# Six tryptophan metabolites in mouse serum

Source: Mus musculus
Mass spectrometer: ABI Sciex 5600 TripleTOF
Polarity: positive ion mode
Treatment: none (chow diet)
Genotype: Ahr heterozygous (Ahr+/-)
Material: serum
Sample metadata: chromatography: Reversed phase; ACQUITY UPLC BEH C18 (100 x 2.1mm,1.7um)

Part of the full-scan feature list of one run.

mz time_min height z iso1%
130.9660 3.02 5.0e2 - -
113.9630 3.02 3.6e2 - -
313.1421 3.02 3.0e2 - -
164.9218 3.02 1.9e2 - -
210.9250 3.02 1.7e2 - -
142.9381 3.02 1.5e2 - -
159.1125 3.02 1.1e2 - -
355.0778 3.02 1.1e2 - -
123.0548 3.02 9.8e1 - -
59.0490 3.02 9.3e1 - -
102.0904 3.02 7.8e1 - -
60.0439 3.02 7.7e1 - -
395.1401 3.07 2.0e2 - -
234.9467 3.07 1.8e2 - -
193.9214 3.07 1.6e2 - -
279.0951 3.07 1.6e2 - -
119.0873 3.07 1.2e2 - -
284.8695 3.11 1.9e2 - -
249.1836 3.11 1.5e2 - -
392.2913 3.11 1.1e2 - -
143.0333 3.11 5.0e1 - -
81.9366 3.11 4.3e1 - -
351.1252 3.15 1.9e2 - -
156.9642 3.15 8.7e1 - -
168.0630 3.20 8.7e2 - -
140.0682 3.20 2.7e2 - -
413.2656 3.20 2.2e2 - -
261.0939 3.20 1.2e2 - -
300.0641 3.20 1.2e2 - -
307.5869 3.20 1.0e2 - -
160.0767 3.20 8.4e1 - -
204.0571 3.20 7.1e1 - -
412.1265 3.24 7.5e2 - -
189.0433 3.24 4.0e2 - -
308.0901 3.24 2.6e2 - -
116.0711 3.24 1.4e2 - -
519.1449 3.24 1.4e2 - -
483.1224 3.24 1.1e2 - -
144.0637 3.24 8.0e1 - -
129.0534 3.24 6.8e1 - -
322.1498 3.28 1.7e2 - -
183.0636 3.28 1.4e2 - -
382.8384 3.28 6.5e1 - -
371.1014 3.33 1.8e2 - -
505.0982 3.33 7.8e1 - -
374.1443 3.37 8.6e2 - -
185.0806 3.37 5.0e2 - -
121.0642 3.37 1.3e2 - -
102.0908 3.41 4.5e2 - -
55.0068 3.41 1.5e2 - -
114.0916 3.41 6.8e1 - -
155.0689 3.46 8.1e2 - -
158.0817 3.46 1.8e2 - -
394.1627 3.46 1.6e2 - -
122.0961 3.46 9.3e1 - -
249.1859 3.46 7.6e1 - -
201.0731 3.50 4.1e2 - -
114.9698 3.50 1.1e2 - -
133.9276 3.50 8.9e1 - -
83.9971 3.50 7.5e1 - -
227.0854 3.54 1.2e2 - -
177.9477 3.54 9.5e1 - -
98.9613 3.54 6.8e1 - -
123.0444 3.58 2.7e2 - -
197.0785 3.63 4.5e2 - -
313.1433 3.63 3.7e2 - -
82.9965 3.63 2.2e2 - -
60.0439 3.63 5.4e1 - -
171.0632 3.71 3.0e2 - -
229.1531 3.76 5.6e2 - -
391.2865 3.76 5.4e2 - -
84.9604 3.76 2.2e2 - -
341.0970 3.84 2.2e2 - -
307.0813 3.84 2.1e2 - -
348.1759 3.84 1.9e2 - -
195.9139 3.84 1.5e2 - -
159.9632 3.84 8.0e1 - -
128.0709 3.89 2.7e2 - -
142.9384 3.89 1.9e2 - -
384.3099 3.89 1.6e2 - -
270.9596 3.89 1.4e2 - -
392.2900 3.89 1.2e2 - -
359.2057 3.89 1.2e2 - -
215.0149 3.89 8.2e1 - -
69.0093 3.89 7.2e1 - -
203.0545 3.93 3.9e2 - -
304.1509 3.97 5.9e2 - -
182.0815 3.97 5.3e2 - -
213.1111 3.97 3.1e2 - -
279.0949 3.97 1.9e2 - -
236.9417 3.97 1.8e2 - -
131.9296 3.97 1.4e2 - -
255.0583 3.97 1.3e2 - -
257.1479 3.97 1.3e2 - -
114.9704 3.97 1.2e2 - -
390.1368 3.97 1.1e2 - -
164.9206 3.97 1.1e2 - -
167.9167 3.97 8.7e1 - -
53.8437 3.97 6.9e1 - -
271.1156 4.02 5.0e2 - -
177.0900 4.02 1.1e2 - -
71.9288 4.02 9.1e1 - -
98.9844 4.02 7.1e1 - -
199.0965 4.06 9.0e2 - -
197.1281 4.06 6.0e2 - -
207.0629 4.06 4.8e2 - -
163.0757 4.06 2.6e2 - -
181.0845 4.06 1.9e2 - -
133.9281 4.06 6.3e1 - -
115.0752 4.10 1.6e2 - -
341.0927 4.10 1.0e2 - -
134.0817 4.10 7.8e1 - -
114.0912 4.15 8.4e2 - -
157.0836 4.15 6.2e2 - -
122.9635 4.15 3.0e2 - -
180.0635 4.15 2.0e2 - -
167.0703 4.15 7.4e1 - -
301.1432 4.19 1.1e2 - -
190.0496 4.23 6.4e2 - -
149.0228 4.23 1.2e2 - -
447.1547 4.28 9.6e2 - -
347.0389 4.28 8.9e2 - -
141.0903 4.28 7.8e2 - -
95.0850 4.28 5.5e2 - -
282.0430 4.28 4.3e2 - -
140.0678 4.28 3.4e2 - -
338.1327 4.28 1.9e2 - -
113.0593 4.28 1.1e2 - -
341.0815 4.32 3.8e2 - -
55.0110 4.32 1.8e2 - -
236.9392 4.32 1.7e2 - -
182.9621 4.32 1.1e2 - -
126.9621 4.32 9.2e1 - -
136.9218 4.32 8.1e1 - -
232.9057 4.32 7.9e1 - -
114.0906 4.36 4.4e2 - -
81.0693 4.36 2.5e2 - -
136.0733 4.36 1.2e2 - -
201.1094 4.40 7.8e2 1 12
426.2006 4.40 4.6e2 - -
215.0871 4.40 2.8e2 - -
204.1242 4.40 8.6e1 - -
225.1092 4.40 8.0e1 - -
120.0811 4.40 6.5e1 - -
182.0797 4.45 4.9e2 - -
291.1414 4.45 2.8e2 - -
160.0967 4.45 2.5e2 - -
261.1312 4.45 1.3e2 - -
234.9465 4.45 1.1e2 - -
165.9713 4.45 6.4e1 - -
218.9698 4.49 4.0e2 - -
269.9527 4.49 1.9e2 - -
338.9202 4.49 1.1e2 - -
211.0946 4.53 7.4e2 - -
153.0905 4.53 4.1e2 - -
68.0114 4.58 1.0e3 - -
231.1205 4.62 3.7e2 - -
68.9931 4.62 2.0e2 - -
210.9228 4.62 7.1e1 - -
139.0750 4.66 3.4e2 - -
167.0697 4.66 2.4e2 - -
297.0323 4.66 1.6e2 - -
159.1125 4.66 1.0e2 - -
84.9593 4.66 5.6e1 - -
241.1076 4.71 3.7e2 - -
335.1264 4.71 2.8e2 - -
279.0934 4.71 1.4e2 - -
249.1850 4.71 1.4e2 - -
392.2877 4.71 1.3e2 - -
325.0888 4.71 1.1e2 - -
308.0920 4.71 8.1e1 - -
182.0792 4.75 5.0e2 - -
186.9559 4.75 1.5e2 - -
53.8436 4.75 1.3e2 - -
177.0547 4.75 9.6e1 - -
215.0166 4.75 8.5e1 - -
62.8657 4.75 7.4e1 - -
59.0486 4.75 6.1e1 - -
377.1453 4.79 6.5e2 - -
251.0921 4.79 6.4e2 - -
374.1430 4.79 1.3e2 - -
223.0945 4.79 7.9e1 - -
318.1906 4.84 5.7e2 - -
137.0954 4.84 1.6e2 - -
149.0226 4.84 1.2e2 - -
341.0937 4.84 1.1e2 - -
213.1113 4.88 9.5e2 - -
527.1432 4.88 7.9e2 - -
227.0877 4.88 7.8e2 - -
195.1009 4.88 4.3e2 - -
245.0779 4.88 7.5e1 - -
134.0593 4.92 1.0e3 - -
171.1000 4.92 7.2e2 - -
308.9624 4.92 6.6e2 - -
132.0436 4.92 5.9e2 - -
492.9696 4.92 4.4e2 - -
292.9908 4.92 4.2e2 - -
243.1213 4.92 3.5e2 - -
377.9292 4.92 3.5e2 - -
133.0511 4.92 2.8e2 - -
287.0791 4.92 2.3e2 - -
214.0160 4.92 1.9e2 - -
727.9601 4.92 1.8e2 - -
349.9902 4.92 1.6e2 - -
247.0872 4.92 1.2e2 - -
175.0340 4.92 1.1e2 - -
251.9631 4.92 1.1e2 - -
245.0000 4.92 9.8e1 - -
232.9771 4.97 6.7e2 1 16
116.1064 4.97 5.3e2 - -
358.2010 4.97 3.5e2 - -
265.1023 4.97 2.2e2 - -
284.9403 4.97 1.9e2 - -
231.0051 4.97 9.4e1 - -
75.0435 4.97 8.4e1 - -
98.9838 4.97 7.5e1 - -
157.0838 4.97 6.9e1 - -
239.0893 5.01 8.9e2 - -
221.0785 5.01 3.0e2 - -
199.0956 5.01 2.6e2 - -
55.0078 5.01 1.6e2 - -
335.1685 5.01 1.5e2 - -
253.1047 5.05 6.3e2 - -
115.0748 5.05 1.7e2 - -
285.1334 5.05 1.6e2 - -
181.0862 5.05 1.1e2 - -
215.0900 5.05 9.6e1 - -
386.1477 5.10 2.2e2 - -
69.0444 5.10 1.1e2 - -
207.0622 5.14 9.1e2 - -
259.1157 5.14 3.8e2 - -
185.0798 5.14 2.0e2 - -
121.0641 5.14 9.2e1 - -
169.0851 5.18 7.4e2 - -
151.0750 5.18 4.4e2 - -
232.1539 5.18 4.0e2 - -
183.1011 5.18 3.9e2 - -
123.0796 5.18 3.8e2 - -
201.1118 5.18 2.6e2 - -
119.0850 5.18 2.0e2 - -
155.1062 5.18 1.7e2 - -
239.0894 5.22 6.6e2 - -
311.1210 5.27 4.5e2 - -
300.0488 5.27 2.5e2 - -
129.0531 5.27 1.3e2 - -
148.0389 5.27 1.2e2 - -
289.1393 5.31 6.8e2 - -
457.2657 5.31 3.7e2 - -
366.1534 5.31 3.0e2 - -
350.1245 5.31 1.9e2 - -
167.0704 5.31 1.7e2 - -
392.2864 5.31 1.5e2 - -
114.9702 5.31 8.5e1 - -
143.9580 5.31 7.6e1 - -
128.9694 5.31 5.0e1 - -
275.1050 5.35 2.0e2 - -
279.0923 5.35 1.4e2 - -
159.9642 5.35 1.1e2 - -
336.1304 5.35 1.1e2 - -
302.0540 5.35 9.8e1 - -
194.1143 5.35 9.0e1 - -
142.9384 5.35 7.9e1 - -
361.2359 5.35 7.4e1 - -
115.9632 5.35 5.9e1 - -
183.1016 5.40 5.7e2 - -
388.2208 5.40 3.3e2 - -
370.5460 5.40 2.7e2 - -
137.0958 5.40 2.1e2 - -
210.9237 5.40 1.2e2 - -
191.0681 5.40 1.2e2 - -
379.1958 5.40 1.1e2 - -
612.3365 5.40 9.6e1 - -
295.1196 5.40 9.0e1 - -
53.8443 5.40 7.4e1 - -
737.4169 5.44 1.3e2 - -
507.1194 5.44 1.2e2 - -
55.9339 5.44 1.1e2 - -
310.1159 5.44 1.1e2 - -
332.0943 5.44 1.0e2 - -
301.1424 5.44 8.9e1 - -
215.1251 5.48 3.5e2 - -
146.0593 5.48 3.3e2 - -
563.2339 5.53 7.2e2 - -
243.1218 5.53 4.5e2 - -
133.9269 5.53 6.9e1 - -
166.0863 5.57 7.0e2 - -
114.0912 5.61 4.7e2 - -
163.0753 5.61 2.0e2 - -
665.3576 5.61 1.5e2 - -
185.1150 5.61 1.4e2 - -
312.2391 5.66 5.4e2 - -
128.9504 5.66 1.1e2 - -
193.0833 5.66 7.0e1 - -
303.1415 5.70 8.6e2 - -
317.1215 5.74 1.7e2 - -
267.1208 5.83 5.9e2 - -
626.3464 5.83 1.7e2 - -
124.9641 5.87 4.1e2 - -
313.1429 5.87 3.7e2 - -
83.9963 5.87 2.0e2 - -
225.1105 5.92 7.7e2 - -
213.1105 5.96 8.0e2 - -
195.0991 5.96 7.5e2 - -
203.0517 5.96 1.1e2 - -
121.0641 6.00 8.6e2 - -
331.1725 6.00 5.2e2 - -
344.1655 6.00 2.2e2 - -
191.0670 6.00 1.5e2 - -
241.1047 6.05 7.8e2 - -
181.0833 6.05 6.7e2 - -
151.0752 6.05 1.6e2 - -
306.1898 6.05 1.5e2 - -
139.0751 6.09 8.7e2 - -
140.0676 6.09 5.2e2 - -
239.0893 6.09 4.7e2 - -
737.4183 6.09 1.6e2 - -
311.2067 6.13 7.4e2 1 23
356.2630 6.13 5.5e2 - -
259.1514 6.13 4.4e2 - -
275.1603 6.13 3.8e2 - -
373.1470 6.13 3.8e2 - -
395.1597 6.13 3.0e2 - -
328.2319 6.13 2.4e2 - -
199.0956 6.13 1.9e2 - -
257.1435 6.13 1.6e2 - -
771.7913 6.13 1.4e2 - -
133.1002 6.13 1.3e2 - -
253.1039 6.17 8.5e2 - -
434.1904 6.17 4.9e2 - -
215.1250 6.17 4.7e2 - -
392.2880 6.17 2.3e2 - -
114.9695 6.17 2.1e2 - -
98.9613 6.17 1.3e2 - -
116.0698 6.17 1.0e2 - -
347.1670 6.22 9.3e2 1 25
55.0057 6.22 1.3e2 - -
71.9289 6.22 8.4e1 - -
610.3508 6.26 3.3e2 - -
185.1147 6.26 3.0e2 - -
842.3721 6.30 6.6e2 - -
611.3577 6.30 3.3e2 - -
143.0692 6.30 2.6e2 - -
538.8208 6.30 2.6e2 - -
819.4813 6.30 2.2e2 - -
235.0940 6.30 1.7e2 - -
423.2011 6.30 1.5e2 - -
279.1235 6.30 1.3e2 - -
834.8730 6.35 9.6e2 - -
313.0602 6.35 8.9e2 - -
835.3645 6.35 7.2e2 - -
161.0961 6.35 2.0e2 - -
125.0955 6.39 5.2e2 - -
183.0998 6.39 4.0e2 - -
225.1095 6.39 3.0e2 - -
818.4756 6.39 2.6e2 - -
301.1623 6.39 2.0e2 - -
309.2026 6.39 1.7e2 - -
375.1992 6.43 3.6e2 - -
96.9603 6.43 2.2e2 - -
309.1320 6.43 9.2e1 - -
721.4232 6.48 4.3e2 - -
393.2094 6.48 1.8e2 - -
245.0786 6.48 1.5e2 - -
128.9502 6.48 1.4e2 - -
126.9607 6.48 9.7e1 - -
372.2593 6.52 7.5e2 - -
112.9552 6.52 7.4e2 - -
130.9658 6.52 6.7e2 - -
400.2912 6.52 6.1e2 - -
929.5439 6.52 4.0e2 1 68
657.8736 6.52 2.6e2 - -
594.3544 6.52 2.3e2 - -
281.1949 6.52 2.3e2 - -
595.3373 6.52 2.1e2 - -
181.0846 6.52 1.7e2 - -
163.0756 6.52 1.3e2 - -
627.3317 6.56 3.1e2 - -
437.2348 6.56 2.4e2 - -
169.0841 6.56 2.2e2 - -
97.9673 6.56 1.9e2 - -
194.1172 6.56 1.9e2 - -
190.9325 6.56 1.8e2 - -
167.1077 6.56 1.8e2 - -
531.8010 6.56 1.7e2 - -
371.1005 6.56 1.5e2 - -
164.9201 6.56 9.4e1 - -
835.3676 6.61 9.5e2 - -
722.4311 6.61 2.6e2 - -
304.2123 6.61 2.5e2 - -
241.1427 6.65 3.9e2 - -
317.1578 6.65 3.2e2 - -
56.0114 6.65 1.6e2 - -
217.1047 6.69 3.1e2 - -
171.0999 6.69 1.1e2 - -
565.3569 6.74 4.0e2 - -
117.9342 6.74 2.4e2 - -
392.2866 6.74 2.0e2 - -
727.4068 6.74 1.8e2 - -
159.9632 6.74 1.7e2 - -
236.1672 6.74 1.7e2 - -
